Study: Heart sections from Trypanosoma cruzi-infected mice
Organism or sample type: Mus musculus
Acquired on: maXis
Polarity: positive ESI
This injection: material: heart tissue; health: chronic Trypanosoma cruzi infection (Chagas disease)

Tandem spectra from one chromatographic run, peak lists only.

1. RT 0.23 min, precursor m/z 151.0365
[
82.0155, 19
86.9939, 58
87.9944, 5
96.9894, 5
97.0057, 3
100.0261, 42
101.0250, 3
105.0047, 100
106.0072, 6
110.0082, 6
118.0349, 38
119.0373, 5
123.0148, 77
124.0162, 5
125.0138, 5
128.0216, 16
146.0295, 24
147.0283, 5
]

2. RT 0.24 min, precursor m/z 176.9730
[
78.9991, 30
85.0136, 17
86.9948, 26
87.9979, 14
90.9515, 21
91.0543, 28
103.0281, 25
105.0044, 68
107.0066, 20
113.0097, 32
119.0199, 15
123.0127, 100
125.0071, 27
131.0211, 45
132.0181, 23
133.0196, 19
149.0302, 77
159.0063, 21
]

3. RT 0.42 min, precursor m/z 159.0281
[
83.0505, 75
84.0520, 17
85.0315, 18
86.9950, 7
101.0617, 100
102.0688, 11
102.0932, 4
103.0234, 6
113.9662, 8
119.8904, 9
132.0869, 5
138.0495, 8
159.0284, 33
]

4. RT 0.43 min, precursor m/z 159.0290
[
83.0497, 54
84.0429, 14
84.0800, 14
88.0238, 12
101.0616, 100
103.0259, 16
105.0074, 15
159.0290, 13
]

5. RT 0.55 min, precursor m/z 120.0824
[
78.0345, 2
80.0520, 19
91.0564, 11
92.0260, 8
93.0110, 4
93.0705, 19
95.0497, 19
96.0705, 4
97.0076, 4
102.0483, 3
103.0562, 100
105.0444, 17
120.0835, 66
]

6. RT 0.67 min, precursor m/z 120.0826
[
77.0433, 3
79.0568, 2
80.0501, 4
91.0567, 19
92.0586, 5
93.0728, 6
95.0511, 13
96.0477, 3
102.0472, 2
103.0561, 100
104.0610, 4
105.0475, 23
118.0664, 5
120.0821, 71
]

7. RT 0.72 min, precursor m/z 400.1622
[
87.0575, 4
90.0568, 18
97.0285, 2
110.0341, 5
110.0758, 2
132.0774, 37
136.0587, 2
137.0468, 100
138.0492, 4
159.0305, 2
]

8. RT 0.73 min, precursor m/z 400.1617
[
82.0407, 2
90.0573, 26
94.0391, 4
110.0359, 4
115.0547, 2
119.0360, 5
132.0800, 35
137.0475, 100
138.0490, 6
190.9631, 3
]

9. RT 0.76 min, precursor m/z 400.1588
[
90.0563, 46
91.0632, 6
109.1046, 4
110.0381, 13
112.0531, 4
112.1200, 6
132.0779, 76
133.0797, 5
135.1177, 4
136.0637, 8
136.9324, 4
137.0471, 100
139.0475, 4
159.0271, 5
173.9834, 4
240.9568, 4
282.9051, 6
302.0193, 5
]

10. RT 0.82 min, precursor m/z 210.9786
[
94.9917, 12
113.0014, 100
119.0340, 9
122.9965, 9
137.0436, 8
151.0424, 8
158.9795, 9
180.0574, 7
188.9265, 21
193.9315, 6
]

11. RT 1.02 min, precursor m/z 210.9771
[
91.9498, 11
95.0519, 11
105.0338, 15
109.0654, 13
113.0028, 100
119.0009, 13
124.0767, 14
136.8380, 6
150.0562, 13
156.9181, 5
162.9068, 11
167.0740, 9
180.9111, 9
186.9775, 15
188.9253, 23
190.9632, 13
192.9810, 5
]

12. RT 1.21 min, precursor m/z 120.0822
[
77.0411, 11
93.0680, 9
94.0708, 11
95.0457, 12
95.0603, 11
96.0436, 26
103.0543, 100
104.0597, 11
105.0434, 37
106.0486, 10
120.0835, 56
]

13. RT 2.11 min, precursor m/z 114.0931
[
79.0582, 20
80.0612, 8
82.0432, 6
86.0735, 6
90.9505, 11
96.0801, 10
114.0936, 100
]

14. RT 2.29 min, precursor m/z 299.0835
[
75.0296, 8
81.0462, 2
84.0467, 7
84.0844, 19
86.0962, 3
94.0417, 6
97.0287, 4
103.0564, 5
110.0718, 6
119.0364, 5
120.0817, 11
124.0763, 2
129.1066, 3
130.0859, 4
136.0631, 100
137.0455, 8
137.0636, 7
168.0972, 2
]

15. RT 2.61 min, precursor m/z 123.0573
[
80.0511, 31
96.0429, 30
97.8710, 8
123.0549, 100
]

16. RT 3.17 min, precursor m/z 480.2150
[
197.1120, 23
224.0991, 16
284.1196, 25
299.1388, 16
316.1414, 15
317.1227, 27
318.1185, 24
332.1483, 26
333.1506, 25
335.1573, 14
346.1589, 32
391.1575, 17
404.1657, 19
405.1645, 16
406.1737, 37
464.1822, 24
465.1912, 46
480.2126, 100
]

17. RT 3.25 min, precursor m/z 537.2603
[
80.0522, 12
86.0972, 3
104.0635, 2
104.1108, 3
107.0890, 15
109.0661, 2
117.0694, 4
119.0876, 77
120.0906, 3
123.0569, 100
124.0598, 9
135.0820, 23
136.0852, 3
184.0754, 8
307.0387, 2
370.2774, 3
415.2061, 4
438.5208, 2
]

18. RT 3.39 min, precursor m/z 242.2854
[
77.0077, 7
85.0261, 12
90.9517, 8
91.0563, 6
95.0875, 7
105.0417, 10
105.0705, 9
112.0456, 11
115.0235, 12
116.9849, 5
120.9935, 7
121.0668, 9
139.1002, 8
187.0303, 7
242.2833, 100
]

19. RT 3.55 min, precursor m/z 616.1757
[
469.1172, 3
470.1131, 3
482.1131, 3
483.1241, 13
484.1303, 5
495.1428, 3
496.1504, 7
497.1412, 32
498.1490, 100
499.1529, 34
500.1549, 5
555.1621, 5
557.1616, 65
558.1636, 24
559.1710, 5
614.1793, 4
616.1750, 52
]

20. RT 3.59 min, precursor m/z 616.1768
[
317.2104, 3
468.1005, 3
482.1219, 3
483.1259, 10
484.1281, 4
495.1463, 3
496.1506, 5
497.1430, 40
498.1495, 100
499.1514, 29
500.1591, 3
555.1639, 6
556.1691, 3
557.1637, 67
558.1641, 22
559.1749, 4
614.1817, 2
616.1782, 65
]

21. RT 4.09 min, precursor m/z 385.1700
[
91.0560, 59
102.9710, 25
115.0572, 23
136.9932, 25
140.9856, 100
142.9836, 42
153.9971, 24
154.9978, 28
156.9944, 30
165.0012, 40
167.0025, 49
169.0183, 30
171.0154, 27
174.9959, 19
179.0012, 37
189.0079, 66
209.0143, 38
217.0314, 20
]

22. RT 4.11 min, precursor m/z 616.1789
[
84.0823, 3
86.0976, 6
468.1051, 4
469.1134, 3
482.1189, 6
483.1284, 12
495.1474, 3
496.1573, 10
497.1438, 43
498.1509, 100
499.1538, 31
500.1576, 7
555.1690, 8
557.1667, 89
558.1678, 32
559.1689, 6
614.1940, 4
616.1794, 80
]

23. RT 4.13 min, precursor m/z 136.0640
[
80.0598, 8
82.0397, 10
92.9462, 9
95.0819, 10
109.0589, 4
110.0371, 21
118.9699, 10
119.0354, 40
136.0629, 100
]

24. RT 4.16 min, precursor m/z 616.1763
[
469.1109, 2
482.1198, 5
483.1285, 10
484.1294, 4
496.1579, 8
497.1414, 33
498.1481, 100
499.1514, 38
500.1476, 5
501.1383, 3
543.1443, 2
555.1693, 3
556.1685, 3
557.1632, 77
558.1669, 26
559.1698, 6
614.1754, 3
616.1767, 71
]

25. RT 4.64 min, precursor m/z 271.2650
[
81.0344, 9
83.0890, 16
89.0607, 8
95.0166, 9
95.0838, 8
101.0603, 9
103.0776, 10
104.0539, 8
105.0736, 10
110.0881, 9
131.0641, 9
133.0858, 13
136.0637, 19
137.0456, 7
148.1093, 8
173.9182, 10
192.0715, 8
271.2621, 100
]

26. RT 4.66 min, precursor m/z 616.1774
[
87.0444, 3
468.0956, 3
469.1144, 4
481.1354, 2
482.1204, 6
483.1213, 13
484.1335, 8
496.1479, 8
497.1447, 39
498.1511, 100
499.1518, 31
500.1626, 3
556.1697, 2
557.1660, 50
558.1685, 19
559.1633, 4
614.1827, 2
616.1782, 39
]

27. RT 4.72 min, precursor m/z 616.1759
[
468.1035, 5
482.1135, 4
483.1337, 11
484.1310, 8
495.1434, 3
496.1567, 8
497.1429, 34
498.1505, 100
499.1556, 29
500.1617, 10
501.1386, 3
502.1406, 3
555.1791, 3
557.1694, 60
558.1668, 25
559.1674, 5
614.1826, 3
616.1781, 46
]

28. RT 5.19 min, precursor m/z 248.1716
[
82.0307, 4
83.0602, 6
85.0291, 4
95.0641, 8
96.0424, 8
107.0269, 11
107.0590, 21
122.0639, 11
123.0598, 24
124.0877, 100
131.0480, 5
148.0866, 21
165.1207, 13
182.0840, 12
207.1233, 5
246.2160, 16
]

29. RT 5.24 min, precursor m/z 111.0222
[
88.0075, 26
90.9516, 8
93.0068, 11
93.9490, 10
97.0114, 37
98.0087, 16
106.0167, 100
]

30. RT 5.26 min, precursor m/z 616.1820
[
95.0862, 6
215.1476, 4
454.0957, 4
468.1026, 6
483.1261, 11
484.1292, 4
485.1526, 4
496.1570, 11
497.1469, 41
498.1513, 100
499.1500, 28
500.1536, 11
543.1597, 7
545.1572, 4
556.1751, 4
557.1672, 53
558.1708, 23
616.1782, 36
]

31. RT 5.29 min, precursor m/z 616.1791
[
87.0465, 7
468.0984, 5
469.1203, 6
470.1169, 8
471.1410, 5
483.1344, 9
484.1244, 5
496.1510, 15
497.1441, 28
498.1520, 100
499.1488, 21
500.1600, 8
501.1441, 6
503.3186, 5
555.1747, 7
557.1628, 75
558.1707, 23
616.1786, 67
]

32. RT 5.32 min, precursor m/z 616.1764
[
446.8854, 5
469.1118, 9
470.1285, 4
482.1217, 4
483.1196, 14
484.1241, 4
485.1442, 5
495.1364, 6
496.1560, 10
497.1338, 22
498.1486, 100
499.1507, 19
556.1678, 7
557.1619, 35
558.1625, 20
559.1696, 9
614.1768, 6
616.1741, 32
]

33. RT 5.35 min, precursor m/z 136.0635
[
82.0408, 7
92.9495, 7
94.0444, 7
108.0808, 6
109.0511, 13
109.0729, 9
110.0370, 10
110.0598, 6
119.0364, 24
126.9641, 8
127.9610, 9
136.0635, 100
]

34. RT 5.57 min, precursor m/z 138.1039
[
94.0417, 100
94.0681, 49
97.0758, 56
98.0754, 42
108.0789, 43
110.0314, 68
110.0704, 44
112.0536, 48
115.9633, 82
119.0309, 44
120.0393, 32
122.0828, 66
124.0653, 35
125.1268, 56
138.1012, 95
]

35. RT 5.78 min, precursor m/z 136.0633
[
75.9517, 6
80.0521, 14
81.0459, 6
81.0727, 6
82.0416, 7
93.0693, 6
94.0409, 4
95.0122, 4
105.0467, 6
108.0565, 7
109.1123, 5
109.9582, 7
110.0379, 8
119.0394, 35
120.0397, 4
121.0660, 8
122.0864, 7
136.0652, 100
]

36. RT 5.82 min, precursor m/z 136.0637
[
76.9346, 7
82.0412, 6
91.0552, 7
94.0422, 8
105.0448, 5
106.0678, 8
106.9953, 6
107.0599, 7
109.0076, 8
109.0894, 6
110.0378, 9
116.9735, 8
119.0376, 42
123.0794, 6
136.0635, 100
]

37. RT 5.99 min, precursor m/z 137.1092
[
76.9334, 30
81.0470, 43
83.0621, 45
91.0586, 41
93.0550, 30
93.0710, 35
94.0414, 42
94.0664, 47
94.9436, 33
107.0571, 35
109.0764, 94
110.0368, 66
118.9652, 33
119.0364, 100
119.9589, 34
120.0440, 61
121.8923, 40
137.1080, 92
]

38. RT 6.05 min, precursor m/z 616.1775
[
89.0654, 4
132.0798, 5
468.0965, 5
482.1160, 6
483.1238, 6
484.1380, 8
496.1566, 8
497.1464, 32
498.1508, 100
499.1568, 24
500.1522, 6
501.1337, 4
555.1655, 10
557.1658, 46
558.1697, 17
613.4575, 6
614.1901, 6
616.1779, 54
]

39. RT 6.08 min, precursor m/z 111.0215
[
74.9407, 7
79.0006, 17
79.9989, 7
83.0606, 14
88.0071, 27
92.9045, 6
95.0267, 6
97.0111, 100
97.9243, 6
98.0127, 9
106.0172, 88
107.0147, 18
]

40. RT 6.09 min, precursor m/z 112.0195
[
88.0079, 15
89.9496, 15
97.0102, 100
98.0079, 54
99.0066, 15
102.9576, 20
104.9486, 11
106.0164, 79
107.0123, 75
]

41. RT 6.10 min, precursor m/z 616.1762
[
82.0684, 4
85.0259, 3
113.0714, 3
150.0617, 3
264.2734, 4
310.3153, 3
483.1289, 10
484.1350, 8
495.1475, 7
497.1392, 39
498.1491, 100
499.1525, 35
500.1558, 8
555.1721, 3
557.1599, 49
558.1670, 22
560.1707, 5
616.1783, 50
]

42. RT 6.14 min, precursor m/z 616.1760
[
163.0182, 7
184.0737, 7
264.2738, 8
453.3477, 5
469.1145, 6
483.1162, 18
497.1393, 46
498.1462, 100
499.1531, 32
500.1669, 11
501.1435, 5
556.1844, 5
557.1614, 70
558.1650, 17
559.1498, 5
603.4259, 5
614.1738, 9
616.1728, 55
]

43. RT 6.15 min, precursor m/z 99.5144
[
74.9396, 21
92.9518, 17
93.9462, 10
97.0092, 100
]

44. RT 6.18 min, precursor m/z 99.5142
[
88.0053, 10
92.9496, 14
97.0106, 100
98.0105, 17
]

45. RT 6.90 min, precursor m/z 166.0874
[
74.9506, 14
80.0573, 14
84.9618, 100
102.9694, 6
107.0620, 5
120.9829, 16
]

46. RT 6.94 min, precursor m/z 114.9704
[
74.9409, 5
88.9686, 3
90.9489, 100
91.9496, 4
95.0563, 6
98.9729, 4
100.9453, 22
100.9692, 3
102.9476, 4
105.0177, 5
108.9605, 54
110.1482, 2
]
